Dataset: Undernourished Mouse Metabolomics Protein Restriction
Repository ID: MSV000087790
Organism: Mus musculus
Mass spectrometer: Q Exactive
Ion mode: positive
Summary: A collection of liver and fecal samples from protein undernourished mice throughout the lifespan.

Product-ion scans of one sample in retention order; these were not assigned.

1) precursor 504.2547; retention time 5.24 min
m/z | 81.0685 | 93.0683 | 95.0839 | 105.0682 | 107.0837 | 119.0835 | 121.0990 | 123.0784 | 133.0989 | 145.0986 | 147.1141 | 157.0984 | 159.1140 | 169.0984 | 171.1137 | 183.1140 | 185.1293 | 197.1289 | 199.1448 | 211.1450 | 225.1598 | 229.1545 | 243.1699 | 261.1808 | 335.2306 | 353.2411 | 371.2512 | 389.2615
Relative intensity | 64 | 52 | 70 | 72 | 49 | 82 | 37 | 58 | 80 | 56 | 47 | 40 | 47 | 41 | 51 | 33 | 35 | 37 | 36 | 37 | 50 | 134 | 53 | 69 | 68 | 152 | 999 | 95

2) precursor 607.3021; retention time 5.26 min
m/z | 120.0788 | 121.0865 | 124.0736 | 134.0943 | 136.0733 | 138.0891 | 162.0888 | 164.0675 | 166.0834 | 180.0988 | 229.1309 | 257.1245 | 287.1350 | 299.1348 | 301.1490 | 303.1297 | 303.1644 | 305.1436 | 315.1281 | 317.1432 | 359.1535 | 470.2198 | 482.2199 | 589.2868 | 607.3006
Relative intensity | 66 | 30 | 177 | 23 | 37 | 95 | 22 | 75 | 40 | 999 | 26 | 79 | 68 | 26 | 92 | 50 | 428 | 30 | 30 | 86 | 70 | 45 | 129 | 64 | 69

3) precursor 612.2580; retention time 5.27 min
m/z | 84.0428 | 119.0836 | 124.0737 | 126.0198 | 126.0527 | 180.0988 | 181.1021 | 183.1138 | 199.1447 | 204.0829 | 208.0602 | 209.1290 | 227.1392 | 303.1648 | 304.1679 | 335.2309 | 336.2341 | 460.2385 | 461.2437 | 462.2586 | 478.2526 | 479.2559 | 480.2678 | 496.2602 | 497.2649 | 514.2739 | 515.2772 | 532.3036
Relative intensity | 118 | 89 | 193 | 738 | 133 | 999 | 236 | 87 | 91 | 143 | 161 | 100 | 142 | 367 | 164 | 251 | 224 | 127 | 192 | 101 | 392 | 492 | 115 | 98 | 133 | 201 | 286 | 89

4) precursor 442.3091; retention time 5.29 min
m/z | 55.0535 | 67.0531 | 81.0685 | 93.0683 | 95.0839 | 105.0680 | 107.0836 | 109.0995 | 119.0834 | 121.0993 | 131.0831 | 133.0989 | 135.1145 | 143.0833 | 145.0986 | 147.1148 | 157.0984 | 159.1141 | 169.0984 | 183.1141 | 185.1292 | 197.1287 | 211.1446 | 335.2313 | 353.2411 | 371.2512 | 389.2613 | 407.2724
Relative intensity | 67 | 66 | 112 | 90 | 135 | 117 | 101 | 59 | 70 | 68 | 65 | 91 | 65 | 75 | 114 | 71 | 109 | 139 | 63 | 80 | 59 | 84 | 135 | 156 | 831 | 999 | 332 | 78

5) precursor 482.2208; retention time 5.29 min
m/z | 81.0684 | 93.0684 | 95.0839 | 105.0681 | 107.0837 | 119.0835 | 121.0992 | 126.0198 | 128.0154 | 133.0990 | 135.0660 | 145.0986 | 147.1145 | 152.0681 | 159.1140 | 161.1294 | 226.1065 | 269.1229 | 271.1393 | 299.1340 | 330.1514 | 331.1598 | 339.2598 | 358.1457 | 359.1534 | 463.2628 | 464.2725 | 482.2191
Relative intensity | 201 | 154 | 188 | 172 | 195 | 182 | 158 | 815 | 152 | 170 | 137 | 136 | 152 | 126 | 160 | 128 | 126 | 146 | 316 | 285 | 148 | 191 | 136 | 557 | 999 | 132 | 764 | 563

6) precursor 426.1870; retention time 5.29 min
m/z | 55.0536 | 69.0688 | 81.0685 | 93.0684 | 95.0839 | 105.0681 | 107.0837 | 109.0993 | 119.0834 | 121.0990 | 126.0199 | 137.0937 | 145.0989 | 149.0936 | 165.0882 | 177.0880 | 189.0876 | 203.1031 | 205.1184 | 208.0601 | 273.1806 | 283.1644 | 301.1750 | 354.2431 | 371.2504 | 372.2539 | 390.2632 | 426.1860
Relative intensity | 90 | 57 | 65 | 101 | 68 | 50 | 81 | 103 | 87 | 51 | 179 | 113 | 51 | 110 | 999 | 76 | 93 | 276 | 75 | 74 | 49 | 108 | 266 | 58 | 47 | 81 | 47 | 315

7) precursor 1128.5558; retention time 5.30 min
m/z | 70.0640 | 81.0686 | 86.0949 | 93.0682 | 95.0840 | 105.0682 | 107.0836 | 119.0832 | 126.0198 | 133.0990 | 145.0990 | 157.0987 | 159.1142 | 171.1136 | 185.1291 | 199.1450 | 208.0599 | 209.1288 | 213.1603 | 227.1392 | 227.1748 | 319.2361 | 337.2462 | 462.2586 | 480.2691 | 498.2799 | 516.2902 | 533.3160
Relative intensity | 188 | 125 | 135 | 104 | 108 | 126 | 114 | 124 | 921 | 105 | 124 | 126 | 197 | 107 | 120 | 207 | 157 | 351 | 126 | 270 | 114 | 284 | 547 | 999 | 773 | 748 | 245 | 161

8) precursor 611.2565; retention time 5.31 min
m/z | 55.0535 | 120.0786 | 124.0735 | 126.0198 | 138.0891 | 157.0987 | 164.0676 | 180.0988 | 181.1020 | 183.1135 | 197.1291 | 208.0603 | 209.1287 | 227.1393 | 235.1440 | 253.1539 | 303.1647 | 304.1681 | 305.1796 | 317.2204 | 335.2306 | 353.2414 | 460.2422 | 478.2531 | 485.2378 | 496.2628 | 514.2738 | 531.2999
Relative intensity | 30 | 46 | 87 | 251 | 56 | 36 | 43 | 999 | 136 | 34 | 30 | 69 | 46 | 47 | 42 | 33 | 129 | 93 | 63 | 58 | 186 | 43 | 137 | 336 | 31 | 106 | 198 | 63

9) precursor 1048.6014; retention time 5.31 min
m/z | 95.0840 | 105.0681 | 107.0836 | 109.0994 | 119.0834 | 126.0198 | 133.0987 | 145.0986 | 147.1146 | 157.0986 | 159.1141 | 161.1294 | 171.1138 | 183.1137 | 185.1290 | 199.1449 | 208.0600 | 209.1287 | 211.1447 | 213.1600 | 227.1389 | 227.1739 | 319.2361 | 337.2461 | 462.2588 | 480.2691 | 498.2794 | 516.2896
Relative intensity | 75 | 81 | 110 | 71 | 99 | 718 | 71 | 92 | 91 | 91 | 194 | 70 | 76 | 92 | 81 | 150 | 121 | 244 | 73 | 121 | 213 | 69 | 269 | 405 | 688 | 999 | 447 | 213

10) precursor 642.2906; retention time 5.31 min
m/z | 120.0788 | 124.0736 | 132.0784 | 134.0942 | 138.0889 | 148.0730 | 160.0731 | 162.0886 | 166.0835 | 178.0835 | 180.0990 | 188.0675 | 206.0777 | 210.1085 | 224.0875 | 499.1996 | 517.2095 | 624.2870 | 642.2912
Relative intensity | 86 | 86 | 48 | 38 | 31 | 39 | 22 | 999 | 42 | 23 | 87 | 29 | 627 | 20 | 35 | 46 | 355 | 32 | 159

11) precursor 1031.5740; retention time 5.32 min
m/z | 70.0640 | 81.0686 | 84.0794 | 86.0949 | 93.0681 | 95.0840 | 105.0681 | 107.0838 | 119.0836 | 126.0199 | 133.0989 | 145.0986 | 147.1145 | 157.0987 | 159.1144 | 171.1141 | 183.1134 | 185.1290 | 199.1447 | 208.0602 | 209.1287 | 213.1595 | 227.1393 | 319.2367 | 337.2468 | 462.2592 | 480.2693 | 498.2793
Relative intensity | 135 | 75 | 71 | 126 | 77 | 96 | 103 | 87 | 96 | 744 | 112 | 93 | 89 | 120 | 165 | 78 | 75 | 100 | 130 | 95 | 236 | 79 | 197 | 190 | 322 | 727 | 999 | 221

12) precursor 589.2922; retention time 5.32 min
m/z | 108.0789 | 211.1194 | 224.1263 | 225.1348 | 253.1290 | 297.1172 | 299.1339 | 301.1497 | 303.1308 | 304.1387 | 316.1400 | 318.1545 | 331.1616 | 332.1696 | 333.1775 | 343.1568 | 346.1849 | 348.2006 | 392.1892 | 404.1903 | 405.1971 | 406.2047 | 421.2283 | 447.2079 | 464.2098 | 465.2174 | 466.2249 | 589.2914
Relative intensity | 37 | 78 | 40 | 26 | 26 | 52 | 115 | 50 | 40 | 26 | 31 | 110 | 31 | 80 | 453 | 36 | 961 | 279 | 102 | 40 | 93 | 215 | 57 | 39 | 881 | 444 | 80 | 999

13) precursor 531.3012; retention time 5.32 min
m/z | 81.0685 | 85.0633 | 93.0684 | 95.0840 | 105.0681 | 107.0837 | 119.0836 | 121.0992 | 124.0406 | 126.0198 | 133.0988 | 143.0833 | 145.0987 | 157.0985 | 159.1142 | 171.1137 | 199.1448 | 208.0600 | 211.1450 | 235.1444 | 317.2202 | 335.2306 | 337.2454 | 353.2404 | 460.2355 | 478.2438 | 496.2595 | 514.2696
Relative intensity | 137 | 94 | 145 | 170 | 124 | 129 | 136 | 101 | 941 | 999 | 91 | 95 | 119 | 137 | 144 | 84 | 90 | 94 | 110 | 86 | 100 | 301 | 97 | 144 | 265 | 664 | 504 | 161

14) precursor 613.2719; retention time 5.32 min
m/z | 81.0685 | 95.0840 | 105.0682 | 107.0836 | 119.0835 | 126.0198 | 131.0834 | 133.0987 | 143.0831 | 145.0987 | 157.0985 | 159.1142 | 171.1138 | 183.1138 | 185.1293 | 199.1449 | 208.0603 | 209.1288 | 211.1445 | 213.1603 | 227.1393 | 227.1743 | 319.2362 | 337.2462 | 462.2589 | 480.2690 | 498.2795 | 516.2893
Relative intensity | 86 | 83 | 86 | 113 | 107 | 674 | 67 | 93 | 67 | 80 | 120 | 130 | 88 | 65 | 102 | 147 | 150 | 237 | 62 | 110 | 178 | 90 | 214 | 375 | 999 | 649 | 442 | 191

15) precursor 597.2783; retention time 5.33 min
m/z | 67.0532 | 81.0685 | 85.0633 | 93.0684 | 95.0840 | 105.0681 | 107.0838 | 109.0994 | 119.0836 | 121.0992 | 126.0198 | 133.0990 | 135.1146 | 145.0986 | 147.1142 | 149.1300 | 159.1142 | 161.1297 | 175.1452 | 177.1243 | 201.1605 | 208.0602 | 215.1757 | 321.2517 | 339.2620 | 462.0871 | 464.2747 | 482.2846
Relative intensity | 38 | 80 | 37 | 76 | 81 | 59 | 85 | 54 | 78 | 62 | 440 | 79 | 60 | 49 | 72 | 48 | 60 | 67 | 56 | 38 | 126 | 77 | 92 | 47 | 93 | 56 | 999 | 166

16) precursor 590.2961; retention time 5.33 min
m/z | 136.0734 | 164.0679 | 211.1192 | 225.1336 | 299.1339 | 300.1370 | 304.1368 | 318.1545 | 319.1580 | 332.1694 | 333.1768 | 334.1807 | 343.1588 | 346.1850 | 347.1882 | 348.2008 | 349.2037 | 392.1889 | 393.1932 | 405.1956 | 406.2036 | 407.2074 | 421.2258 | 464.2097 | 465.2143 | 466.2215 | 467.2312 | 590.2944
Relative intensity | 100 | 117 | 116 | 73 | 138 | 70 | 56 | 72 | 62 | 98 | 421 | 300 | 518 | 749 | 620 | 233 | 172 | 89 | 76 | 94 | 224 | 147 | 68 | 613 | 895 | 425 | 72 | 999

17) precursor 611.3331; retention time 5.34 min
m/z | 55.0536 | 83.0841 | 120.0787 | 121.0866 | 124.0736 | 126.0198 | 138.0891 | 157.0986 | 164.0678 | 180.0988 | 181.1020 | 183.1136 | 208.0602 | 209.1292 | 227.1388 | 235.1440 | 253.1537 | 303.1649 | 305.1805 | 317.2202 | 335.2309 | 353.2407 | 460.2423 | 478.2537 | 486.2512 | 496.2627 | 514.2738 | 531.3006
Relative intensity | 26 | 30 | 40 | 24 | 67 | 194 | 52 | 30 | 37 | 999 | 33 | 31 | 53 | 31 | 42 | 32 | 26 | 165 | 69 | 43 | 140 | 38 | 102 | 293 | 27 | 76 | 160 | 44

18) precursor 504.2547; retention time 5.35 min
m/z | 81.0685 | 93.0683 | 95.0839 | 105.0681 | 107.0837 | 119.0836 | 121.0992 | 131.0834 | 133.0988 | 145.0987 | 157.0984 | 159.1143 | 169.0983 | 171.1138 | 183.1135 | 185.1294 | 197.1290 | 199.1449 | 211.1445 | 225.1596 | 229.1547 | 259.1648 | 335.2308 | 353.2410 | 371.2512 | 389.2614 | 406.2879 | 424.2979
Relative intensity | 43 | 44 | 51 | 45 | 56 | 58 | 36 | 38 | 44 | 67 | 54 | 81 | 40 | 40 | 41 | 42 | 42 | 42 | 66 | 36 | 41 | 38 | 145 | 412 | 999 | 91 | 68 | 491

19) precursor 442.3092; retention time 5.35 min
m/z | 67.0532 | 81.0685 | 93.0682 | 95.0839 | 105.0682 | 107.0837 | 109.0994 | 119.0836 | 121.0991 | 131.0833 | 133.0990 | 135.1146 | 143.0830 | 145.0988 | 147.1142 | 157.0984 | 159.1140 | 161.1297 | 171.1135 | 197.1292 | 211.1445 | 243.2065 | 289.2108 | 317.2083 | 335.2306 | 353.2410 | 371.2512 | 389.2613
Relative intensity | 69 | 167 | 115 | 207 | 119 | 131 | 91 | 111 | 102 | 84 | 111 | 129 | 77 | 125 | 113 | 131 | 134 | 75 | 66 | 84 | 119 | 294 | 73 | 72 | 156 | 763 | 999 | 547

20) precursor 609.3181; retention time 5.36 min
m/z | 96.0790 | 120.0789 | 121.0866 | 124.0736 | 134.0940 | 136.0733 | 138.0890 | 164.0675 | 180.0988 | 181.1021 | 182.0778 | 287.1340 | 303.1650 | 317.1439 | 484.2359
Relative intensity | 25 | 44 | 33 | 239 | 21 | 39 | 70 | 100 | 999 | 28 | 40 | 67 | 461 | 43 | 159

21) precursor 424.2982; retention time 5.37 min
m/z | 55.0535 | 81.0685 | 93.0683 | 95.0839 | 105.0682 | 107.0837 | 119.0834 | 121.0990 | 131.0832 | 133.0989 | 143.0830 | 145.0986 | 147.1144 | 157.0986 | 159.1140 | 171.1143 | 183.1140 | 185.1294 | 197.1291 | 199.1442 | 211.1441 | 245.1494 | 259.1640 | 335.2307 | 353.2411 | 371.2513 | 389.2610 | 424.2989
Relative intensity | 42 | 61 | 61 | 59 | 61 | 85 | 71 | 38 | 42 | 48 | 44 | 88 | 49 | 74 | 73 | 42 | 52 | 53 | 45 | 40 | 51 | 46 | 41 | 84 | 369 | 999 | 200 | 122

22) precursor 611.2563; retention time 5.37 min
m/z | 124.0736 | 126.0198 | 138.0889 | 157.0984 | 164.0679 | 180.0988 | 183.1140 | 185.1294 | 197.1289 | 199.1446 | 208.0605 | 209.1287 | 211.1446 | 225.1592 | 227.1395 | 235.1439 | 253.1536 | 303.1650 | 305.1805 | 317.2210 | 335.2307 | 353.2402 | 460.2422 | 478.2535 | 486.2512 | 496.2634 | 514.2742 | 531.3018
Relative intensity | 64 | 308 | 50 | 47 | 40 | 999 | 43 | 35 | 35 | 37 | 95 | 45 | 37 | 36 | 66 | 38 | 37 | 136 | 58 | 71 | 223 | 54 | 154 | 400 | 32 | 126 | 239 | 70

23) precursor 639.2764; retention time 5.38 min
m/z | 124.0736 | 136.0735 | 148.0732 | 164.0501 | 164.0676 | 166.0832 | 180.0447 | 208.0398 | 229.1298 | 242.0828 | 273.1548 | 289.1315 | 301.0960 | 301.1492 | 313.0948 | 314.1026 | 333.1204 | 372.1068 | 373.1150 | 374.1222 | 390.1161 | 429.1575 | 431.1744 | 496.1807 | 498.1987 | 514.1920 | 621.2700 | 639.2750
Relative intensity | 222 | 127 | 742 | 141 | 333 | 196 | 254 | 124 | 136 | 455 | 385 | 169 | 487 | 781 | 203 | 207 | 259 | 228 | 422 | 164 | 136 | 413 | 201 | 146 | 193 | 438 | 189 | 999

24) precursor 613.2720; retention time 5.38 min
m/z | 81.0685 | 93.0684 | 95.0839 | 105.0682 | 107.0838 | 119.0835 | 126.0198 | 131.0835 | 133.0988 | 143.0830 | 145.0987 | 157.0986 | 159.1141 | 171.1137 | 183.1136 | 185.1293 | 199.1447 | 208.0603 | 209.1290 | 213.1601 | 227.1394 | 227.1744 | 319.2362 | 337.2463 | 462.2591 | 480.2691 | 498.2793 | 516.2892
Relative intensity | 92 | 80 | 86 | 103 | 112 | 116 | 758 | 69 | 86 | 70 | 124 | 131 | 124 | 69 | 70 | 88 | 136 | 148 | 220 | 106 | 175 | 80 | 194 | 373 | 999 | 604 | 420 | 199

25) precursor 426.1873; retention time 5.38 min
m/z | 55.0536 | 67.0533 | 81.0685 | 93.0683 | 95.0839 | 97.0996 | 107.0836 | 109.0994 | 119.0836 | 121.0992 | 126.0198 | 137.0939 | 145.0988 | 149.0938 | 165.0882 | 177.0880 | 189.0878 | 203.1032 | 205.1191 | 208.0599 | 273.1803 | 283.1647 | 301.1746 | 353.2407 | 354.2442 | 371.2513 | 372.2547 | 426.1868
Relative intensity | 68 | 52 | 48 | 68 | 63 | 48 | 54 | 83 | 55 | 59 | 125 | 113 | 43 | 97 | 999 | 77 | 74 | 260 | 64 | 57 | 47 | 129 | 325 | 54 | 69 | 59 | 105 | 286

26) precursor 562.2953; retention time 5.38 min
m/z | 67.0531 | 81.0685 | 93.0684 | 95.0839 | 105.0682 | 107.0837 | 109.0994 | 115.0370 | 119.0835 | 121.0993 | 123.0784 | 133.0990 | 135.1146 | 145.0989 | 147.1145 | 157.0985 | 159.1141 | 161.1295 | 171.1141 | 173.1295 | 185.1293 | 187.1447 | 211.1447 | 229.1547 | 243.1697 | 393.2719 | 411.2816 | 429.2923
Relative intensity | 49 | 74 | 77 | 141 | 70 | 86 | 53 | 37 | 106 | 67 | 68 | 114 | 43 | 72 | 44 | 52 | 90 | 48 | 42 | 41 | 47 | 40 | 37 | 78 | 39 | 51 | 236 | 999

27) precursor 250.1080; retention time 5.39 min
m/z | 69.0688 | 134.0439 | 152.0540 | 165.0203 | 167.0230 | 182.0464 | 194.0462 | 250.1076
Relative intensity | 224 | 194 | 27 | 82 | 22 | 999 | 130 | 641

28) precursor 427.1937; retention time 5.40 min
m/z | 67.0532 | 69.0686 | 81.0685 | 93.0683 | 107.0840 | 109.0994 | 119.0835 | 121.0628 | 123.0533 | 126.0198 | 136.0862 | 137.0939 | 149.0937 | 164.0805 | 165.0882 | 166.0916 | 176.0807 | 177.0881 | 189.0873 | 192.0749 | 203.1032 | 204.1069 | 205.1188 | 274.1856 | 301.1749 | 302.1795 | 373.2660 | 427.1941
Relative intensity | 33 | 36 | 47 | 42 | 38 | 78 | 35 | 34 | 37 | 140 | 48 | 116 | 44 | 126 | 999 | 141 | 43 | 35 | 33 | 32 | 111 | 45 | 65 | 36 | 69 | 131 | 37 | 660

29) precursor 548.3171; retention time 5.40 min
m/z | 67.0532 | 69.0687 | 79.0528 | 81.0685 | 93.0682 | 95.0839 | 105.0682 | 107.0837 | 109.0994 | 119.0836 | 121.0989 | 123.0786 | 126.0197 | 131.0833 | 133.0990 | 145.0987 | 147.1145 | 159.1141 | 161.1297 | 171.1141 | 173.1299 | 187.1449 | 229.1547 | 243.1706 | 379.2921 | 397.3029 | 415.3136 | 513.2606
Relative intensity | 83 | 53 | 47 | 128 | 104 | 109 | 91 | 127 | 153 | 126 | 75 | 64 | 61 | 48 | 158 | 97 | 68 | 117 | 114 | 58 | 51 | 47 | 95 | 86 | 84 | 414 | 999 | 49

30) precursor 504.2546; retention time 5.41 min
m/z | 55.0537 | 81.0686 | 93.0684 | 95.0838 | 105.0681 | 107.0838 | 119.0837 | 121.0986 | 133.0989 | 145.0988 | 157.0986 | 159.1142 | 169.0985 | 171.1138 | 183.1138 | 185.1295 | 197.1289 | 199.1455 | 211.1441 | 225.1596 | 229.1555 | 265.1898 | 335.2314 | 353.2410 | 371.2512 | 389.2609 | 406.2876 | 424.2979
Relative intensity | 35 | 55 | 48 | 46 | 50 | 54 | 64 | 36 | 50 | 68 | 58 | 90 | 39 | 43 | 50 | 43 | 33 | 40 | 66 | 37 | 44 | 34 | 141 | 413 | 999 | 97 | 67 | 476

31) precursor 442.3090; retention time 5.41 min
m/z | 67.0531 | 81.0685 | 93.0684 | 95.0839 | 105.0682 | 107.0837 | 109.0996 | 119.0836 | 121.0992 | 131.0832 | 133.0990 | 135.1147 | 143.0831 | 145.0986 | 147.1144 | 157.0986 | 159.1141 | 171.1142 | 185.1294 | 197.1289 | 199.1447 | 211.1443 | 213.1593 | 225.1595 | 335.2305 | 353.2408 | 371.2512 | 389.2612
Relative intensity | 73 | 164 | 139 | 178 | 153 | 137 | 72 | 134 | 96 | 118 | 122 | 73 | 97 | 159 | 93 | 153 | 123 | 91 | 81 | 96 | 74 | 135 | 95 | 77 | 166 | 698 | 999 | 863

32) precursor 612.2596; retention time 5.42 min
m/z | 95.0838 | 119.0832 | 126.0198 | 157.0984 | 180.0989 | 181.1020 | 183.1138 | 199.1447 | 208.0601 | 209.1289 | 227.1395 | 235.1441 | 303.1651 | 318.2243 | 335.2307 | 336.2342 | 353.2419 | 460.2421 | 461.2459 | 462.2583 | 478.2538 | 479.2566 | 480.2687 | 496.2633 | 497.2675 | 514.2754 | 515.2764 | 532.3015
Relative intensity | 98 | 92 | 902 | 111 | 999 | 216 | 91 | 108 | 215 | 94 | 122 | 100 | 116 | 97 | 288 | 320 | 100 | 190 | 252 | 128 | 488 | 653 | 123 | 128 | 141 | 257 | 390 | 95

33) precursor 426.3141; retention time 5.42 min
m/z | 55.0536 | 79.0529 | 81.0685 | 91.0526 | 93.0683 | 95.0839 | 105.0681 | 107.0837 | 109.0994 | 119.0836 | 121.0991 | 126.0199 | 131.0833 | 133.0989 | 137.0939 | 145.0988 | 147.1143 | 149.0936 | 159.1142 | 161.1297 | 165.0882 | 203.1031 | 213.1602 | 247.1651 | 261.1805 | 301.1747 | 355.2567 | 373.2667
Relative intensity | 74 | 77 | 111 | 67 | 121 | 101 | 139 | 211 | 100 | 172 | 102 | 70 | 67 | 148 | 67 | 118 | 150 | 65 | 117 | 93 | 595 | 143 | 67 | 69 | 98 | 141 | 405 | 999

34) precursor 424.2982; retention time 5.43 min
m/z | 67.0532 | 81.0686 | 93.0683 | 95.0838 | 105.0682 | 107.0837 | 119.0836 | 121.0992 | 133.0989 | 143.0833 | 145.0989 | 147.1140 | 157.0983 | 159.1141 | 171.1140 | 183.1140 | 185.1299 | 197.1294 | 199.1446 | 211.1440 | 213.1597 | 335.2310 | 353.2411 | 370.2383 | 371.2515 | 389.2613 | 407.2714 | 424.3018
Relative intensity | 66 | 108 | 104 | 111 | 95 | 140 | 75 | 61 | 82 | 70 | 126 | 79 | 87 | 118 | 66 | 62 | 65 | 94 | 62 | 68 | 88 | 116 | 446 | 80 | 999 | 308 | 74 | 84

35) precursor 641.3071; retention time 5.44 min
m/z | 120.0788 | 124.0736 | 138.0889 | 148.0733 | 150.0890 | 162.0886 | 166.0833 | 180.0988 | 206.0776 | 208.0927 | 216.0984 | 242.0830 | 244.0938 | 262.1021 | 273.1536 | 274.1271 | 280.1123 | 301.0956 | 301.1486 | 303.1649 | 308.1074 | 314.1016 | 373.1138 | 393.1581 | 398.2004 | 429.1576 | 498.2099 | 516.2238
Relative intensity | 69 | 286 | 99 | 155 | 88 | 262 | 82 | 999 | 136 | 75 | 194 | 104 | 74 | 130 | 72 | 64 | 107 | 141 | 118 | 460 | 354 | 64 | 85 | 68 | 235 | 112 | 133 | 241

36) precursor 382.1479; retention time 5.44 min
m/z | 57.0328 | 69.0688 | 134.0438 | 165.0200 | 182.0464 | 194.0462 | 250.1076 | 382.1473
Relative intensity | 28 | 60 | 83 | 47 | 999 | 266 | 662 | 585

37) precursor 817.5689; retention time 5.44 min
m/z | 79.0528 | 81.0684 | 91.0526 | 93.0683 | 95.0839 | 105.0681 | 107.0836 | 109.0993 | 119.0835 | 121.0991 | 131.0833 | 133.0989 | 135.1145 | 145.0986 | 147.1142 | 157.0984 | 159.1141 | 161.1296 | 173.1294 | 185.1292 | 199.1444 | 211.1443 | 213.1599 | 231.1701 | 247.1648 | 261.1801 | 355.2564 | 373.2666
Relative intensity | 41 | 58 | 39 | 62 | 66 | 80 | 130 | 38 | 108 | 55 | 38 | 104 | 35 | 75 | 98 | 34 | 77 | 65 | 29 | 34 | 39 | 50 | 53 | 34 | 81 | 88 | 293 | 999

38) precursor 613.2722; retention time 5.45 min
m/z | 81.0688 | 95.0844 | 105.0685 | 107.0841 | 119.0840 | 126.0203 | 131.0836 | 133.0996 | 143.0835 | 145.0992 | 147.1149 | 157.0991 | 159.1148 | 171.1145 | 183.1142 | 185.1300 | 199.1453 | 208.0611 | 209.1295 | 213.1608 | 227.1400 | 227.1749 | 319.2374 | 337.2478 | 462.2605 | 480.2706 | 498.2812 | 516.2911
Relative intensity | 84 | 70 | 81 | 104 | 73 | 576 | 61 | 59 | 61 | 91 | 59 | 104 | 105 | 72 | 60 | 93 | 124 | 131 | 182 | 115 | 145 | 66 | 187 | 321 | 999 | 590 | 454 | 182

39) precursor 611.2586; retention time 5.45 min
m/z | 95.0844 | 119.0841 | 126.0203 | 157.0990 | 159.1142 | 169.0987 | 180.0994 | 183.1144 | 185.1301 | 197.1300 | 199.1452 | 208.0609 | 209.1295 | 211.1452 | 225.1613 | 227.1399 | 235.1450 | 253.1549 | 303.1653 | 305.1817 | 317.2220 | 335.2321 | 353.2425 | 460.2447 | 478.2552 | 496.2654 | 514.2760 | 531.3026
Relative intensity | 56 | 58 | 613 | 94 | 57 | 78 | 999 | 88 | 57 | 59 | 76 | 164 | 82 | 60 | 58 | 121 | 85 | 95 | 99 | 88 | 139 | 449 | 121 | 323 | 814 | 207 | 499 | 164

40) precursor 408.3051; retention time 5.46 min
m/z | 55.0538 | 79.0531 | 81.0687 | 91.0529 | 93.0686 | 95.0842 | 105.0685 | 107.0841 | 109.0997 | 119.0840 | 121.0995 | 131.0838 | 133.0994 | 143.0838 | 145.0992 | 147.1148 | 157.0991 | 159.1147 | 171.1144 | 173.1301 | 185.1299 | 199.1454 | 213.1606 | 227.1761 | 241.1917 | 337.2479 | 355.2579 | 373.2681
Relative intensity | 48 | 45 | 116 | 48 | 85 | 111 | 130 | 123 | 44 | 116 | 58 | 61 | 97 | 40 | 116 | 71 | 61 | 110 | 58 | 44 | 65 | 66 | 107 | 46 | 42 | 50 | 999 | 484

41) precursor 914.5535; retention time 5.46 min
m/z | 81.0687 | 93.0686 | 95.0842 | 105.0684 | 107.0840 | 119.0839 | 121.0996 | 131.0837 | 133.0994 | 145.0993 | 147.1148 | 157.0991 | 159.1147 | 173.1303 | 185.1298 | 199.1454 | 211.1450 | 213.1608 | 227.1761 | 241.1917 | 245.1501 | 319.2366 | 337.2479 | 355.2579 | 373.2680 | 391.2781 | 408.3046 | 426.3148
Relative intensity | 72 | 54 | 70 | 82 | 86 | 89 | 60 | 51 | 76 | 99 | 62 | 49 | 106 | 38 | 50 | 61 | 38 | 111 | 55 | 40 | 38 | 42 | 50 | 999 | 970 | 119 | 256 | 55

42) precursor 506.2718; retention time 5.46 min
m/z | 55.0537 | 79.0531 | 81.0687 | 93.0686 | 95.0842 | 105.0685 | 107.0840 | 109.0996 | 119.0839 | 121.0994 | 131.0837 | 133.0993 | 143.0837 | 145.0992 | 147.1147 | 157.0990 | 159.1146 | 171.1145 | 173.1301 | 185.1297 | 199.1453 | 213.1606 | 227.1760 | 241.1910 | 245.1497 | 337.2470 | 355.2578 | 373.2679
Relative intensity | 37 | 37 | 95 | 78 | 89 | 116 | 119 | 47 | 110 | 56 | 68 | 90 | 39 | 108 | 62 | 57 | 105 | 59 | 41 | 62 | 85 | 121 | 60 | 49 | 40 | 58 | 999 | 745

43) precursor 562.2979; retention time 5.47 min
m/z | 81.0689 | 93.0688 | 95.0844 | 105.0687 | 107.0843 | 119.0841 | 121.0998 | 123.0791 | 133.0995 | 143.0836 | 145.0994 | 147.1149 | 157.0992 | 159.1147 | 169.0991 | 171.1148 | 173.1304 | 183.1148 | 185.1305 | 197.1296 | 211.1458 | 225.1615 | 253.1921 | 269.1865 | 393.2740 | 411.2837 | 429.2941 | 482.3414
Relative intensity | 74 | 69 | 141 | 58 | 62 | 68 | 45 | 35 | 58 | 51 | 133 | 52 | 70 | 107 | 50 | 49 | 50 | 43 | 37 | 44 | 40 | 39 | 50 | 58 | 108 | 278 | 999 | 880

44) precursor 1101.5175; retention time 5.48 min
m/z | 70.0643 | 81.0689 | 86.0953 | 95.0841 | 105.0686 | 107.0842 | 119.0841 | 126.0204 | 133.0996 | 145.0995 | 147.1150 | 157.0990 | 159.1148 | 171.1148 | 185.1303 | 199.1453 | 208.0613 | 209.1298 | 213.1609 | 225.1610 | 227.1399 | 319.2379 | 337.2480 | 462.2610 | 480.2710 | 498.2819 | 516.2924 | 533.3186
Relative intensity | 121 | 91 | 100 | 111 | 99 | 93 | 117 | 933 | 96 | 119 | 97 | 127 | 164 | 101 | 136 | 153 | 218 | 300 | 150 | 90 | 217 | 273 | 545 | 999 | 453 | 819 | 357 | 306

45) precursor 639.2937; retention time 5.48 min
m/z | 124.0743 | 136.0738 | 138.0894 | 148.0738 | 162.0892 | 164.0683 | 166.0844 | 180.0992 | 227.1146 | 229.1296 | 241.1310 | 255.1458 | 269.1252 | 271.1409 | 273.1558 | 284.1482 | 285.1197 | 289.1544 | 301.1508 | 328.1390 | 329.1444 | 401.1660 | 429.1598 | 431.1758 | 498.2147 | 603.2728 | 621.2808 | 639.2889
Relative intensity | 270 | 85 | 105 | 353 | 83 | 169 | 147 | 87 | 97 | 157 | 147 | 93 | 205 | 90 | 222 | 111 | 115 | 153 | 739 | 219 | 154 | 99 | 999 | 329 | 85 | 98 | 207 | 420

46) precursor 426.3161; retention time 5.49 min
m/z | 55.0538 | 79.0533 | 81.0689 | 93.0687 | 95.0844 | 105.0685 | 107.0842 | 109.0998 | 119.0841 | 121.0997 | 131.0840 | 133.0994 | 145.0993 | 147.1151 | 157.0997 | 159.1148 | 161.1307 | 165.0889 | 185.1302 | 199.1456 | 203.1040 | 213.1618 | 247.1657 | 261.1814 | 301.1760 | 337.2469 | 355.2583 | 373.2685
Relative intensity | 56 | 59 | 90 | 100 | 111 | 136 | 176 | 75 | 164 | 95 | 54 | 141 | 123 | 143 | 68 | 117 | 69 | 283 | 57 | 59 | 55 | 100 | 77 | 71 | 76 | 56 | 811 | 999

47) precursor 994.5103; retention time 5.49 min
m/z | 81.0688 | 93.0687 | 95.0843 | 105.0685 | 107.0842 | 119.0841 | 121.0996 | 131.0839 | 133.0995 | 145.0993 | 147.1150 | 157.0992 | 159.1149 | 185.1303 | 199.1455 | 213.1611 | 227.1761 | 241.1920 | 245.1503 | 319.2367 | 337.2480 | 355.2582 | 373.2685 | 391.2786 | 408.3051 | 426.3158 | 506.2724 | 781.5491
Relative intensity | 57 | 47 | 59 | 73 | 72 | 72 | 33 | 40 | 62 | 84 | 40 | 38 | 79 | 42 | 50 | 101 | 45 | 48 | 34 | 33 | 52 | 999 | 756 | 96 | 263 | 52 | 39 | 39

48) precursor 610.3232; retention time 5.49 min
m/z | 55.0537 | 83.0845 | 106.0638 | 108.0794 | 109.0825 | 124.0744 | 126.0202 | 126.0899 | 148.0738 | 149.0771 | 150.0896 | 151.0930 | 164.0679 | 166.0842 | 167.0877 | 168.1000 | 169.1035 | 180.0996 | 181.1026 | 273.1559 | 275.1717 | 276.1752 | 291.1665 | 292.1698 | 293.1821 | 294.1855 | 303.1668 | 304.1707
Relative intensity | 31 | 50 | 98 | 262 | 34 | 38 | 30 | 49 | 457 | 129 | 273 | 56 | 23 | 999 | 229 | 407 | 82 | 152 | 39 | 51 | 71 | 22 | 321 | 148 | 325 | 142 | 54 | 28

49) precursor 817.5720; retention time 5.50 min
m/z | 55.0538 | 67.0534 | 79.0531 | 81.0687 | 91.0532 | 93.0687 | 95.0843 | 105.0687 | 107.0842 | 119.0841 | 121.0996 | 133.0995 | 135.1151 | 145.0994 | 147.1151 | 157.0993 | 159.1148 | 161.1300 | 173.1302 | 185.1305 | 211.1452 | 213.1614 | 225.1610 | 247.1659 | 261.1813 | 337.2472 | 355.2581 | 373.2684
Relative intensity | 36 | 39 | 52 | 78 | 39 | 63 | 86 | 94 | 136 | 137 | 54 | 110 | 53 | 105 | 100 | 36 | 109 | 58 | 37 | 43 | 47 | 53 | 35 | 70 | 78 | 50 | 343 | 999

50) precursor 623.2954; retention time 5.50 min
m/z | 106.0636 | 124.0742 | 136.0741 | 138.0895 | 148.0738 | 164.0508 | 164.0685 | 166.0301 | 166.0842 | 180.0456 | 181.0539 | 208.0397 | 242.0839 | 273.1559 | 289.1307 | 291.1664 | 299.1354 | 301.0967 | 301.1495 | 305.1461 | 314.1052 | 333.1213 | 374.1244 | 468.2059 | 498.2008 | 587.2789 | 605.2877 | 623.2935
Relative intensity | 79 | 124 | 77 | 103 | 999 | 181 | 127 | 183 | 336 | 202 | 76 | 184 | 589 | 364 | 270 | 461 | 249 | 708 | 322 | 101 | 75 | 320 | 228 | 346 | 504 | 127 | 378 | 640

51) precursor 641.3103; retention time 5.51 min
m/z | 83.0845 | 120.0794 | 124.0742 | 138.0899 | 148.0738 | 162.0894 | 180.0997 | 206.0784 | 216.0991 | 227.1150 | 229.1304 | 244.0943 | 262.1042 | 273.1194 | 280.1141 | 290.0986 | 301.1514 | 303.1663 | 308.1086 | 398.2029 | 429.1603 | 431.1717 | 480.2068 | 498.2136 | 516.2259 | 605.2849 | 623.2962 | 641.3019
Relative intensity | 57 | 64 | 283 | 131 | 73 | 182 | 999 | 112 | 144 | 54 | 54 | 69 | 73 | 64 | 61 | 54 | 216 | 561 | 245 | 151 | 245 | 104 | 80 | 128 | 176 | 62 | 65 | 150
